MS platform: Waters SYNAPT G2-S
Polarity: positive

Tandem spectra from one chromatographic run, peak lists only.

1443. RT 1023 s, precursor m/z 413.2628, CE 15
204.8317 [59%],
212.8580 [63%],
235.8464 [72%],
242.0113 [100%],
262.8045 [56%],
263.8047 [64%],
265.8038 [57%],
267.9738 [56%],
273.1557 [61%],
282.0006 [74%],
283.8036 [61%],
283.8217 [82%],
288.2394 [80%],
294.8552 [52%],
302.1421 [74%],
329.8042 [82%],
352.8572 [56%],
355.8018 [61%]

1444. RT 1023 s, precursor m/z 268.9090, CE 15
132.9036 [49%],
144.9199 [92%],
145.0634 [37%],
154.9188 [33%],
171.8548 [35%],
187.8502 [39%],
192.8662 [29%],
201.8593 [37%],
209.8766 [53%],
210.8883 [35%],
224.9119 [43%],
227.9253 [100%],
252.9585 [33%],
258.1220 [61%]

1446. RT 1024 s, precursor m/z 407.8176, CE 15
144.8666 [42%],
202.8698 [32%],
202.8888 [33%],
218.8652 [40%],
246.8106 [36%],
263.8328 [43%],
264.7962 [97%],
265.8021 [37%],
271.7825 [34%],
272.8564 [52%],
274.8058 [50%],
276.8275 [32%],
285.7785 [31%],
298.8040 [100%],
308.8013 [47%],
330.7860 [31%],
335.7635 [46%],
367.8212 [32%]

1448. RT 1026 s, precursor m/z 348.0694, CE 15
136.0639 [17%],
176.9193 [5%],
186.0602 [5%],
204.8338 [100%],
220.8311 [7%],
222.8421 [5%],
222.8510 [12%],
229.8578 [6%],
232.8517 [7%],
249.8354 [6%],
249.8404 [5%],
258.8302 [5%],
266.8324 [11%],
267.8309 [5%],
267.8496 [7%],
277.8106 [5%],
284.8475 [10%],
324.9452 [5%]

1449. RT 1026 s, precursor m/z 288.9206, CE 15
102.9550 [43%],
128.8718 [29%],
146.8735 [41%],
172.8666 [100%],
180.8620 [30%],
188.2430 [32%],
197.8559 [56%],
198.8857 [48%],
202.8396 [73%],
207.1194 [43%],
208.8726 [30%],
212.8646 [46%],
230.8805 [43%],
231.8344 [29%],
233.8821 [31%],
246.1866 [78%],
256.9684 [30%],
275.1301 [40%]

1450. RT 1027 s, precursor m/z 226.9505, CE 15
149.9069 [100%],
166.9272 [68%],
169.1000 [64%],
201.0739 [64%]

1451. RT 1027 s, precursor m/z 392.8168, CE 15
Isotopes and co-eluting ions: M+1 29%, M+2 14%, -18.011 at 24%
112.9205 [66%],
129.9048 [60%],
174.8933 [83%],
180.0767 [79%],
183.8399 [58%],
188.8642 [96%],
206.8431 [75%],
214.8904 [60%],
220.8465 [81%],
231.0358 [73%],
238.8741 [83%],
251.1699 [71%],
258.8019 [64%],
275.8374 [81%],
278.8007 [100%],
308.8466 [69%],
356.7945 [83%],
377.7820 [69%]

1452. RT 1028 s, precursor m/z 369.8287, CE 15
136.0587 [75%],
144.9332 [54%],
150.9512 [73%],
179.8965 [56%],
184.8503 [64%],
189.8416 [51%],
196.8797 [49%],
218.8587 [49%],
222.8733 [86%],
242.8587 [54%],
249.8378 [59%],
250.8298 [61%],
266.8352 [82%],
280.7631 [47%],
284.8870 [64%],
324.8286 [100%],
335.7784 [47%],
336.8834 [49%]

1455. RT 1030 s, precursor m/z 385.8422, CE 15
183.8695 [39%],
194.1771 [29%],
204.8954 [49%],
213.8356 [49%],
214.8840 [37%],
234.9503 [100%],
256.8470 [38%],
257.8484 [42%],
260.7931 [42%],
264.7993 [37%],
266.0990 [42%],
282.8030 [41%],
285.8202 [35%],
286.7828 [35%],
298.8047 [40%],
300.8452 [29%],
314.8446 [31%],
326.7958 [36%]

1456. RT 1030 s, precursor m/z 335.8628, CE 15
134.9767 [98%],
150.9167 [88%],
158.9297 [48%],
171.8595 [100%],
171.8738 [62%],
185.8749 [78%],
189.8662 [48%],
199.7965 [60%],
204.8347 [68%],
206.8987 [74%],
209.8934 [92%],
236.8291 [52%],
236.8599 [58%],
248.8563 [58%],
250.8348 [76%],
256.2379 [48%],
280.8920 [90%],
299.8374 [62%]

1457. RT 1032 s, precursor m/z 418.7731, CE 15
156.8896 [40%],
174.9389 [54%],
195.1049 [44%],
255.0821 [46%],
264.7970 [46%],
269.7911 [40%],
270.7840 [57%],
271.7772 [76%],
286.7866 [49%],
295.1221 [100%],
308.8606 [71%],
309.1155 [44%],
309.1786 [92%],
309.7729 [43%],
324.7650 [54%],
331.9353 [44%],
350.0259 [48%],
353.8021 [49%]

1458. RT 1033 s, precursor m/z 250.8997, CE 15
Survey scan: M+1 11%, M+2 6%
132.9015 [77%],
139.8642 [43%],
141.0498 [66%],
149.9046 [100%],
164.9283 [80%],
188.8580 [60%]

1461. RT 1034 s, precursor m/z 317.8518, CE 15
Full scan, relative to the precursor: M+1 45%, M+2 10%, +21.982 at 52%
110.9734 [47%],
136.0602 [49%],
144.9331 [60%],
158.9076 [30%],
170.8729 [60%],
171.9693 [32%],
209.1293 [96%],
217.0901 [100%],
218.1085 [32%],
220.1162 [44%],
224.8758 [62%],
233.8319 [43%],
238.8920 [38%],
263.8924 [43%],
275.2895 [38%],
278.8546 [55%],
284.8441 [36%],
300.0378 [34%]

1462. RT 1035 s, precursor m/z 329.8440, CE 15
158.9254 [49%],
166.0022 [22%],
171.8594 [28%],
190.9003 [26%],
209.8780 [31%],
210.8332 [29%],
216.8569 [28%],
217.8407 [57%],
218.8438 [29%],
227.8832 [22%],
249.8278 [100%],
252.8835 [25%],
258.8530 [33%],
267.8412 [45%],
268.8726 [22%],
271.8482 [21%],
287.8457 [43%],
287.8530 [25%]

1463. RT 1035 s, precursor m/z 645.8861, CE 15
113.0330 [75%],
214.0740 [51%],
248.0768 [62%],
296.8047 [55%],
330.7752 [55%],
339.7146 [49%],
357.7888 [89%],
443.8121 [49%],
473.7350 [100%],
477.1211 [83%],
531.3177 [55%],
534.2012 [98%],
535.6843 [51%],
543.6625 [85%],
570.2839 [58%],
579.7695 [51%],
582.9137 [60%],
627.6423 [89%]

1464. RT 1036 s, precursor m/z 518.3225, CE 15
168.0740 [43%],
184.0717 [100%],
292.8281 [52%],
293.0589 [41%],
296.8490 [56%],
301.9503 [41%],
349.8011 [41%],
363.8077 [41%],
380.7184 [70%],
383.8381 [60%],
407.8157 [61%],
413.6925 [44%],
427.8214 [56%],
442.7160 [44%],
472.7556 [43%],
477.3336 [45%],
480.1356 [91%],
497.8274 [55%]

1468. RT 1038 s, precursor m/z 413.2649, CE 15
135.9697 [78%],
204.8277 [37%],
221.8121 [42%],
230.8635 [36%],
232.7925 [40%],
263.8102 [36%],
264.7779 [58%],
265.8058 [92%],
266.3183 [39%],
266.8563 [52%],
274.1166 [36%],
302.8192 [39%],
304.7574 [61%],
309.7991 [53%],
337.9518 [37%],
349.7602 [38%],
355.8088 [100%],
413.2618 [85%]

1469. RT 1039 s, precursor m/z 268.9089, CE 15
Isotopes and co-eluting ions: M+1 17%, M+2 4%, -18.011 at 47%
112.8997 [72%],
127.0535 [52%],
130.9056 [75%],
132.9055 [59%],
180.9179 [56%],
194.8730 [84%],
209.8720 [59%],
212.8696 [83%],
212.8741 [27%],
227.8843 [72%],
252.9426 [56%],
256.7492 [88%],
267.1160 [100%]

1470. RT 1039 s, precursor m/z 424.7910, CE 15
136.0643 [49%],
138.0002 [37%],
204.8278 [37%],
251.8212 [36%],
254.8440 [100%],
256.8496 [38%],
260.7975 [44%],
264.7995 [67%],
294.8326 [41%],
297.8047 [38%],
298.8050 [41%],
309.8614 [41%],
323.8265 [44%],
326.7965 [96%],
327.8012 [60%],
333.8171 [60%],
344.8063 [49%],
345.7800 [38%]

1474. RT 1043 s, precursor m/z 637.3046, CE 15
134.0196 [48%],
239.0002 [40%],
302.0742 [61%],
345.2937 [50%],
351.3943 [61%],
384.8465 [55%],
440.7606 [83%],
454.3669 [36%],
475.1368 [36%],
488.6734 [100%],
511.6246 [87%],
545.2438 [39%],
546.7447 [45%],
573.6684 [44%],
592.1867 [65%],
593.1972 [51%],
602.7745 [73%],
606.1060 [48%]

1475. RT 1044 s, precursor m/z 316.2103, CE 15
115.9645 [39%],
127.8621 [44%],
132.9063 [45%],
156.0629 [28%],
171.8594 [30%],
171.8679 [37%],
190.8527 [100%],
194.0938 [30%],
196.9249 [27%],
222.8413 [27%],
227.8668 [27%],
237.2263 [28%],
241.8909 [46%],
242.9013 [34%],
255.1614 [31%],
260.8592 [32%],
299.9243 [25%],
304.0557 [30%]

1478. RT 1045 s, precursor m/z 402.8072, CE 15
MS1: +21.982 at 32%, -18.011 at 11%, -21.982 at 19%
187.1260 [74%],
194.8790 [44%],
195.9218 [65%],
220.9041 [45%],
240.8523 [61%],
250.9130 [70%],
251.7916 [44%],
258.8229 [56%],
271.8626 [44%],
280.8177 [44%],
288.7622 [47%],
297.8235 [45%],
300.7879 [61%],
305.7918 [100%],
320.7505 [83%],
320.8132 [67%],
326.7953 [47%],
388.7828 [73%]

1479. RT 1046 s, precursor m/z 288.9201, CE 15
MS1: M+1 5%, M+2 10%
111.8680 [37%],
115.8734 [41%],
128.8760 [44%],
129.8823 [48%],
134.0018 [33%],
155.0984 [48%],
155.1115 [46%],
172.8642 [100%],
174.8780 [52%],
185.9274 [33%],
196.8766 [50%],
200.8400 [37%],
202.8956 [39%],
241.1030 [44%],
244.9356 [44%],
246.0977 [44%],
256.9172 [35%],
277.3076 [76%]

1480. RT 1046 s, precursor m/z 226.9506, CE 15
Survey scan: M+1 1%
143.6277 [100%],
150.9125 [55%]

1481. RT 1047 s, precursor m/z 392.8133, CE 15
112.8991 [98%],
141.8189 [53%],
156.8864 [60%],
156.8921 [83%],
171.8737 [60%],
188.8668 [51%],
191.0493 [56%],
258.8351 [83%],
260.8272 [85%],
262.8680 [83%],
267.7914 [49%],
277.8485 [81%],
280.9224 [66%],
282.8800 [56%],
286.8380 [100%],
305.8432 [81%],
313.0048 [100%],
335.2526 [64%]

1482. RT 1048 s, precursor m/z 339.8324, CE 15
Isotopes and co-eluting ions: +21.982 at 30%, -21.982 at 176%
104.0026 [100%],
123.9026 [38%],
134.8963 [39%],
138.9111 [43%],
139.8866 [54%],
172.8674 [44%],
183.1153 [44%],
186.8384 [62%],
190.8364 [45%],
191.8534 [55%],
192.8843 [41%],
196.8142 [40%],
218.9731 [68%],
233.8389 [43%],
256.8445 [37%],
278.8424 [40%],
283.8883 [40%],
284.8066 [37%]

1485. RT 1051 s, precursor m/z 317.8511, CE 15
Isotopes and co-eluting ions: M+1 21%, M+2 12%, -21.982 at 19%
102.0915 [75%],
108.0438 [49%],
159.0347 [60%],
167.0443 [49%],
171.9734 [42%],
172.8672 [46%],
178.0443 [54%],
183.0673 [54%],
187.0582 [43%],
189.0203 [40%],
190.0846 [48%],
195.8750 [45%],
206.8214 [100%],
221.0479 [38%],
229.8248 [42%],
232.8338 [71%],
245.9015 [45%],
257.2300 [45%]

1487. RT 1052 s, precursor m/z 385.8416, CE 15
136.9296 [73%],
164.9200 [47%],
191.0871 [53%],
206.8214 [67%],
231.8642 [61%],
251.8524 [49%],
258.8458 [64%],
264.7975 [100%],
265.7877 [50%],
276.8328 [66%],
283.8011 [73%],
298.8016 [50%],
307.8450 [66%],
311.2572 [56%],
318.8707 [51%],
339.7925 [50%],
351.8160 [54%],
371.8105 [50%]

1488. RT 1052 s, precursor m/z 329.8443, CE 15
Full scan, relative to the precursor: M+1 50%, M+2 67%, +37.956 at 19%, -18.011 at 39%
132.9003 [60%],
133.9819 [28%],
136.9288 [38%],
171.1154 [36%],
171.8610 [53%],
191.8492 [29%],
194.8732 [43%],
205.9523 [29%],
217.8484 [25%],
232.8274 [30%],
244.7939 [62%],
249.8302 [100%],
253.2205 [41%],
270.8000 [33%],
271.8606 [26%],
272.8417 [26%],
288.8513 [43%],
289.8623 [42%]

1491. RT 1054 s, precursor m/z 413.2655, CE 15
188.8395 [41%],
204.8346 [46%],
249.8122 [53%],
249.8645 [35%],
255.2908 [36%],
260.7887 [34%],
261.2071 [34%],
265.8120 [50%],
277.8204 [59%],
279.8353 [36%],
282.7779 [40%],
282.8231 [36%],
291.8433 [34%],
319.8979 [50%],
322.7447 [39%],
355.7995 [100%],
357.8052 [38%],
370.0206 [50%]

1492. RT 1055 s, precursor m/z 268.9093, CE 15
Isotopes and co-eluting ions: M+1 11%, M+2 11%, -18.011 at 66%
112.9020 [76%],
129.0456 [62%],
161.0735 [28%],
169.0995 [33%],
187.8542 [26%],
198.9334 [52%],
207.8485 [33%],
209.9764 [34%],
210.8804 [100%],
210.8891 [15%],
212.8651 [40%],
212.8746 [28%],
219.7759 [43%],
224.2420 [31%],
227.8878 [47%],
229.8589 [33%],
232.8979 [33%]

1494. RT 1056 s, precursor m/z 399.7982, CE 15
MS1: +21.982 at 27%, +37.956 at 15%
159.8733 [45%],
189.9854 [55%],
214.9235 [47%],
229.8115 [46%],
232.1047 [34%],
244.2292 [53%],
244.8089 [42%],
250.8199 [32%],
255.8429 [38%],
256.8497 [61%],
264.8241 [41%],
272.8161 [43%],
303.3051 [100%],
310.8519 [53%],
320.7336 [34%],
320.7478 [59%],
321.7456 [39%],
335.7810 [43%]

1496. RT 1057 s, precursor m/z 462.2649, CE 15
131.0845 [48%],
135.0056 [40%],
209.1317 [58%],
226.9164 [67%],
231.1693 [34%],
235.0668 [37%],
252.0764 [100%],
258.8928 [43%],
264.8382 [35%],
266.8660 [44%],
276.8220 [35%],
337.7371 [43%],
337.7581 [47%],
355.8084 [40%],
367.2342 [40%],
389.7707 [52%],
397.7666 [38%],
400.7569 [37%]

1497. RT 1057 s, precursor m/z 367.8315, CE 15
119.0587 [35%],
195.0897 [35%],
202.8421 [42%],
203.8485 [53%],
204.8306 [40%],
204.8362 [46%],
234.8390 [61%],
244.1446 [100%],
244.7806 [35%],
247.8410 [53%],
248.2444 [42%],
268.8523 [43%],
272.0734 [37%],
278.8272 [54%],
280.8253 [38%],
284.8467 [55%],
293.8314 [40%],
349.8338 [49%]

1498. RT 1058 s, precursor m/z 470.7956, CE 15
124.9394 [76%],
244.8390 [45%],
247.1415 [45%],
251.8838 [45%],
266.9017 [44%],
288.7913 [56%],
295.9616 [48%],
318.7926 [49%],
330.8258 [63%],
346.7667 [100%],
348.7634 [100%],
349.7439 [51%],
350.7745 [45%],
356.8055 [42%],
406.7752 [52%],
425.7866 [56%],
426.9721 [62%],
453.7197 [75%]

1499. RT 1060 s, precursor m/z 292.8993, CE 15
105.0331 [59%],
132.9098 [75%],
155.9052 [61%],
158.9048 [70%],
175.0081 [52%],
178.0802 [75%],
179.0743 [75%],
189.8758 [50%],
193.8818 [100%],
214.8528 [52%],
215.8199 [91%],
221.9163 [66%],
222.9944 [70%],
226.0517 [52%],
232.8437 [75%],
258.8790 [59%],
273.8826 [57%],
276.0527 [64%]

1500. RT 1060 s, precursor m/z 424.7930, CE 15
136.0601 [63%],
173.1998 [57%],
192.8833 [72%],
233.8290 [51%],
249.8404 [100%],
252.8349 [54%],
254.8542 [62%],
277.8374 [63%],
278.8440 [60%],
284.8075 [54%],
298.8050 [57%],
326.7951 [64%],
326.8041 [58%],
334.8240 [54%],
337.7983 [51%],
344.8118 [50%],
349.1042 [68%],
351.8273 [54%]

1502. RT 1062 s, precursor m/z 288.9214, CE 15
128.8755 [41%],
130.1290 [49%],
144.8621 [38%],
153.1368 [38%],
161.0444 [29%],
186.8773 [59%],
188.9571 [34%],
189.9821 [40%],
209.8687 [100%],
210.8609 [60%],
213.8650 [30%],
228.8554 [37%],
228.8616 [38%],
229.8691 [30%],
231.8609 [43%],
247.8829 [46%],
249.8658 [62%],
269.9094 [54%]

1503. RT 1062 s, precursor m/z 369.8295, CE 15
109.9674 [48%],
126.8957 [36%],
165.8898 [64%],
179.9070 [48%],
204.8347 [52%],
206.8311 [100%],
211.2646 [51%],
229.0607 [42%],
242.0642 [40%],
256.8120 [43%],
263.7903 [54%],
282.8102 [37%],
285.7605 [40%],
292.8114 [46%],
302.8572 [36%],
309.7960 [39%],
311.8305 [61%],
320.2876 [67%]

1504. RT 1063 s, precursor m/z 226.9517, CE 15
111.1147 [81%],
145.9503 [92%],
165.0721 [65%],
176.5073 [73%],
205.6151 [100%]

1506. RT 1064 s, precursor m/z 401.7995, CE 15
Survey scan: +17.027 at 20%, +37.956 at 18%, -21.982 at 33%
128.8730 [38%],
136.0609 [70%],
172.9911 [39%],
178.9214 [45%],
206.9053 [45%],
227.8384 [42%],
227.8690 [82%],
251.8038 [38%],
253.8367 [77%],
254.8511 [38%],
265.8267 [62%],
287.9562 [38%],
295.8320 [53%],
315.8252 [100%],
323.3587 [44%],
324.8085 [39%],
326.7918 [42%],
340.8170 [38%]

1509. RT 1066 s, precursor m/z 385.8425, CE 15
110.9044 [42%],
136.9271 [38%],
201.8352 [38%],
209.1091 [78%],
223.9056 [67%],
256.8514 [59%],
257.8885 [41%],
260.8127 [67%],
264.7957 [56%],
267.7950 [47%],
280.7955 [52%],
282.0202 [36%],
305.8290 [47%],
308.7928 [41%],
310.8008 [36%],
326.8087 [100%],
328.8530 [38%],
381.1575 [41%]

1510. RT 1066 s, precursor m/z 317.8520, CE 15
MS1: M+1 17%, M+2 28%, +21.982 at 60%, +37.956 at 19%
123.1400 [77%],
127.8665 [82%],
144.9289 [86%],
159.8815 [48%],
177.0350 [66%],
186.8808 [68%],
200.8388 [59%],
204.8897 [55%],
212.9384 [48%],
213.8350 [70%],
214.8288 [50%],
232.8459 [48%],
238.8786 [70%],
238.8921 [64%],
240.0891 [52%],
248.1466 [75%],
263.1800 [64%],
301.8237 [100%]

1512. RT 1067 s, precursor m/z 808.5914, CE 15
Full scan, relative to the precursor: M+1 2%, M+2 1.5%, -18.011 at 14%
218.7823 [75%],
430.7054 [75%],
461.0750 [100%],
491.3110 [42%],
510.6995 [47%],
584.6636 [62%],
630.6155 [43%],
654.7996 [40%],
668.8616 [40%],
698.7152 [70%],
708.2579 [68%],
722.7725 [42%],
723.5960 [78%],
734.5788 [58%],
739.8412 [62%],
741.7207 [40%],
741.7566 [57%],
770.5668 [73%]

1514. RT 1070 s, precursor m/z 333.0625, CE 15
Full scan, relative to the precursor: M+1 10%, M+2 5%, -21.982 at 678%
132.9061 [58%],
137.1325 [34%],
140.9190 [57%],
146.0688 [30%],
185.0389 [30%],
195.1190 [45%],
197.8621 [32%],
209.8779 [38%],
217.8490 [33%],
232.8305 [100%],
244.8196 [31%],
248.8921 [33%],
249.8274 [28%],
250.8343 [47%],
274.8449 [45%],
289.8616 [62%],
293.2810 [34%],
294.8364 [46%]

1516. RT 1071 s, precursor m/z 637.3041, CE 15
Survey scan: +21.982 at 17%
314.8388 [51%],
333.8612 [100%],
345.7969 [56%],
389.8145 [67%],
395.7530 [58%],
402.8188 [49%],
433.7674 [62%],
446.8420 [55%],
455.7386 [73%],
478.6727 [56%],
490.6882 [49%],
500.8294 [49%],
524.7072 [91%],
525.1143 [56%],
536.1399 [73%],
537.6540 [55%],
539.4846 [58%],
562.2577 [53%]

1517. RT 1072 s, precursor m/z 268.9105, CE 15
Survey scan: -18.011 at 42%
104.1011 [44%],
118.9220 [71%],
136.9050 [50%],
138.0238 [53%],
141.8652 [62%],
190.8786 [62%],
209.1245 [59%],
209.8687 [100%],
216.0916 [56%],
216.9434 [47%],
229.1237 [44%],
232.8575 [56%],
241.1924 [53%]

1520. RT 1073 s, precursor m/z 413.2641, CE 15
116.9367 [52%],
130.0905 [87%],
224.9446 [48%],
238.0991 [64%],
257.1379 [47%],
264.7962 [100%],
265.8101 [47%],
267.8155 [54%],
275.7664 [38%],
278.8288 [38%],
284.7910 [100%],
320.8171 [40%],
320.8577 [42%],
328.7915 [40%],
352.7622 [55%],
354.7612 [53%],
366.7525 [64%],
383.8226 [77%]

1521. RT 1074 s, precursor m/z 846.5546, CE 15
182.0160 [57%],
349.0607 [43%],
393.8379 [61%],
394.8337 [45%],
430.3019 [39%],
576.1722 [98%],
579.7419 [96%],
588.1031 [57%],
668.6464 [43%],
688.5843 [45%],
735.7182 [41%],
736.3157 [100%],
757.8909 [49%],
758.5289 [47%],
770.2038 [41%],
781.5770 [41%],
800.5131 [55%],
807.1121 [59%]

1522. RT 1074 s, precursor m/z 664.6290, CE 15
231.0400 [89%],
252.9876 [61%],
255.1651 [100%],
280.8747 [82%],
293.0674 [73%],
335.0898 [64%],
348.7963 [77%],
390.9491 [70%],
393.3403 [61%],
478.8193 [68%],
516.6769 [64%],
540.8761 [91%],
553.6533 [64%],
566.1783 [84%],
568.1894 [75%],
619.7082 [66%],
648.6788 [64%],
650.2160 [61%]

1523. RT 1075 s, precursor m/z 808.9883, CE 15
155.1555 [28%],
183.0405 [72%],
184.0759 [21%],
305.2604 [24%],
343.3172 [27%],
461.0857 [25%],
471.8504 [26%],
555.7321 [21%],
560.2603 [28%],
629.7191 [31%],
634.3967 [22%],
642.7143 [24%],
692.5566 [100%],
705.5951 [23%],
727.7147 [21%],
744.5723 [39%],
751.6643 [24%],
802.1762 [23%]

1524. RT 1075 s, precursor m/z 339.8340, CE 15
113.8667 [36%],
154.0458 [47%],
158.1009 [62%],
160.0634 [38%],
165.8755 [45%],
181.0973 [42%],
214.9875 [100%],
218.8849 [38%],
222.7961 [45%],
223.1453 [47%],
223.8413 [45%],
252.8731 [49%],
261.1098 [55%],
262.8644 [38%],
265.3221 [42%],
282.8322 [47%],
304.7607 [57%],
307.1109 [55%]

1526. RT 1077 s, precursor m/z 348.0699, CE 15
109.9466 [13%],
136.0640 [14%],
196.9470 [13%],
204.8334 [100%],
212.8204 [11%],
220.8309 [16%],
222.8496 [11%],
247.8311 [11%],
248.8271 [23%],
249.8367 [20%],
256.8366 [14%],
257.8499 [11%],
265.8270 [12%],
277.8032 [10%],
292.8058 [12%],
293.8254 [9%],
311.8377 [9%],
318.6611 [13%]

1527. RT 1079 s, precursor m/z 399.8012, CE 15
126.9597 [52%],
156.8938 [54%],
164.9311 [50%],
173.1803 [52%],
196.8735 [52%],
200.1017 [83%],
202.0960 [46%],
249.8377 [48%],
250.1396 [50%],
264.8022 [56%],
268.8755 [77%],
269.1845 [54%],
286.1077 [46%],
300.7917 [46%],
320.7529 [100%],
339.9508 [71%],
364.8005 [46%],
371.1233 [54%]

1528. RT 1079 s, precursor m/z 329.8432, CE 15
133.9107 [28%],
148.9173 [35%],
188.8399 [29%],
200.2386 [45%],
213.8450 [30%],
217.0047 [31%],
229.8253 [24%],
232.8272 [42%],
247.8384 [38%],
249.8315 [100%],
251.8312 [56%],
267.8422 [22%],
269.8410 [28%],
270.8445 [62%],
272.7912 [30%],
287.8604 [38%],
290.8402 [41%],
295.2793 [35%]

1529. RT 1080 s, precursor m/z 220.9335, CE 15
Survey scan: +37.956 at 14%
133.9088 [100%],
151.1199 [76%]

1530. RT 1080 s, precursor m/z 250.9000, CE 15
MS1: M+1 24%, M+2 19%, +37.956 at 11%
135.9086 [75%],
140.9012 [75%],
167.9169 [93%],
184.8701 [100%],
190.8719 [100%]

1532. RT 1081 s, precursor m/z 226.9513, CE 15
132.9010 [78%],
138.9028 [87%],
148.9087 [83%],
153.8378 [100%],
206.8465 [65%]

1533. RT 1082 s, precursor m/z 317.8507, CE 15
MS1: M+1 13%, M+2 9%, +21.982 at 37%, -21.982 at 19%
138.0170 [45%],
144.9299 [41%],
152.8259 [69%],
174.0626 [41%],
175.9780 [75%],
181.9231 [43%],
189.9136 [57%],
193.0960 [43%],
193.8399 [65%],
200.9066 [69%],
218.8735 [69%],
232.8236 [61%],
235.9118 [39%],
254.8754 [71%],
256.9309 [37%],
268.7080 [69%],
274.8001 [41%],
274.9013 [100%]

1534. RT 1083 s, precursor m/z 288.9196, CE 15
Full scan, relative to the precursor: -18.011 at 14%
107.0623 [76%],
111.8939 [82%],
173.8609 [100%],
183.8685 [47%],
190.8485 [49%],
193.8680 [98%],
206.9000 [73%],
212.8491 [84%],
212.8703 [91%],
214.8753 [47%],
215.9043 [58%],
216.8695 [49%],
220.8877 [62%],
221.8854 [51%],
223.8307 [56%],
228.8819 [58%],
232.8337 [78%],
268.8594 [62%]

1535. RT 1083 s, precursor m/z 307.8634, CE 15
192.8739 [7%],
193.8746 [4%],
194.9073 [5%],
207.8795 [8%],
209.8719 [100%],
210.8754 [11%],
211.8809 [6%],
227.8824 [11%],
227.8872 [4%],
228.8921 [6%],
250.8928 [6%],
250.9006 [33%]

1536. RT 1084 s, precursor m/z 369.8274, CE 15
126.9484 [49%],
127.8874 [35%],
197.1311 [41%],
199.8171 [38%],
202.9132 [34%],
233.8400 [32%],
237.8426 [32%],
238.8865 [49%],
243.0276 [59%],
249.8347 [85%],
256.8421 [49%],
267.8523 [59%],
274.9016 [32%],
282.8138 [38%],
291.8343 [38%],
294.8223 [35%],
308.8090 [72%],
313.1631 [100%]

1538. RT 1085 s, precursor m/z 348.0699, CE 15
131.0882 [9%],
136.0637 [46%],
137.0646 [10%],
204.8322 [100%],
205.8291 [15%],
205.8355 [19%],
218.8496 [9%],
220.8265 [12%],
242.2071 [11%],
248.8274 [10%],
249.9932 [16%],
253.8757 [9%],
256.8560 [10%],
257.8195 [10%],
266.8339 [15%],
266.8413 [17%],
269.7989 [9%],
282.8726 [13%]

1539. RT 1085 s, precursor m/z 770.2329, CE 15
207.0335 [78%],
332.0468 [49%],
431.1272 [91%],
462.7317 [73%],
463.2651 [58%],
467.7506 [62%],
474.7339 [64%],
487.7582 [53%],
498.8993 [69%],
514.8280 [64%],
590.9079 [58%],
647.6584 [58%],
656.5956 [100%],
659.5059 [58%],
666.5508 [53%],
685.5023 [62%],
748.6567 [98%],
751.8645 [89%]

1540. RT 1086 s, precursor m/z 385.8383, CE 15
140.0701 [47%],
162.9433 [45%],
208.8848 [95%],
227.9282 [47%],
251.7728 [45%],
254.8378 [56%],
261.7848 [86%],
265.7888 [45%],
265.7996 [52%],
274.8617 [62%],
280.3398 [67%],
281.7841 [47%],
282.8032 [48%],
298.7877 [85%],
298.8368 [59%],
309.7962 [100%],
322.8356 [47%],
365.8490 [56%]

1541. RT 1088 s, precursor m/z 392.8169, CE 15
127.9017 [52%],
133.9816 [43%],
175.0063 [38%],
186.9674 [42%],
190.8484 [39%],
196.8910 [44%],
214.8358 [100%],
217.8675 [78%],
238.8276 [43%],
246.8602 [43%],
294.0684 [36%],
302.3588 [47%],
306.0134 [48%],
317.7982 [38%],
321.1872 [57%],
334.0132 [68%],
336.0994 [39%],
349.0190 [55%]

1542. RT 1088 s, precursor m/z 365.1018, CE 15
136.0616 [50%],
151.9872 [62%],
161.0582 [60%],
208.7967 [100%],
209.8725 [77%],
209.8775 [97%],
222.7997 [76%],
244.8634 [64%],
254.8929 [62%],
256.8192 [62%],
268.8029 [68%],
277.7899 [50%],
285.7841 [98%],
307.8066 [57%],
308.8251 [100%],
309.7921 [100%],
328.8499 [56%],
365.1069 [62%]

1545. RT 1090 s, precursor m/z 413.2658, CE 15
179.9578 [41%],
204.8351 [44%],
229.8605 [36%],
245.7645 [37%],
256.8560 [36%],
262.3270 [36%],
263.8047 [36%],
267.8130 [44%],
287.3082 [37%],
290.7631 [82%],
307.8008 [38%],
323.8284 [36%],
341.8433 [39%],
355.7981 [100%],
355.8066 [44%],
357.8004 [58%],
373.8179 [51%],
375.8125 [71%]

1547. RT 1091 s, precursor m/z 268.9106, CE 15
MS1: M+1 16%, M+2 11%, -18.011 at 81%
134.0221 [85%],
136.9326 [100%],
162.9265 [63%],
187.8539 [81%],
192.8692 [59%],
194.8574 [85%],
203.1533 [63%],
212.8778 [96%]

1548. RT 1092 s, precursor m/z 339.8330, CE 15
171.8596 [50%],
171.8647 [63%],
172.0542 [65%],
172.8644 [63%],
178.8843 [100%],
188.8399 [75%],
208.8314 [50%],
218.8534 [90%],
224.9155 [60%],
225.8666 [56%],
247.9449 [85%],
255.8046 [58%],
257.8998 [54%],
264.3079 [98%],
272.9051 [54%],
286.7873 [73%],
288.0699 [63%],
316.8840 [65%]

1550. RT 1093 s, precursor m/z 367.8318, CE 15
132.9035 [57%],
154.0142 [47%],
164.1820 [76%],
174.8548 [47%],
174.8617 [59%],
207.8504 [71%],
235.1268 [61%],
244.7916 [100%],
246.8517 [71%],
264.8774 [59%],
265.8558 [67%],
269.0895 [63%],
270.8171 [73%],
298.8541 [51%],
306.8372 [49%],
309.8000 [99%],
332.7563 [69%],
344.8563 [49%]

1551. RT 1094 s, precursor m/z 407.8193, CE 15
156.8948 [38%],
172.8612 [36%],
184.8674 [52%],
204.8338 [52%],
222.8688 [44%],
230.0102 [39%],
246.8036 [33%],
246.9052 [42%],
262.7971 [33%],
264.8006 [57%],
269.9046 [39%],
308.8028 [52%],
320.7566 [45%],
327.8047 [43%],
343.9475 [37%],
344.8051 [100%],
366.7553 [38%],
376.7618 [35%]

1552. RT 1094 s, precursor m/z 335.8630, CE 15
116.9320 [34%],
135.0056 [52%],
144.8690 [33%],
152.9033 [33%],
154.0624 [36%],
171.8596 [100%],
180.9213 [59%],
189.8458 [66%],
191.8491 [37%],
192.8740 [34%],
198.9149 [33%],
204.8328 [69%],
223.0605 [47%],
233.9088 [36%],
236.1754 [53%],
264.9053 [45%],
269.8951 [40%],
278.8320 [49%]

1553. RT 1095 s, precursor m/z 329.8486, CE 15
149.9022 [43%],
175.8515 [52%],
184.9108 [35%],
188.8579 [54%],
191.8410 [51%],
219.8440 [42%],
232.8345 [80%],
240.8701 [35%],
241.7990 [33%],
249.8366 [100%],
250.8267 [32%],
253.8481 [42%],
280.0288 [47%],
286.8838 [38%],
287.8530 [38%],
289.8408 [83%],
294.8101 [58%],
306.8619 [46%]
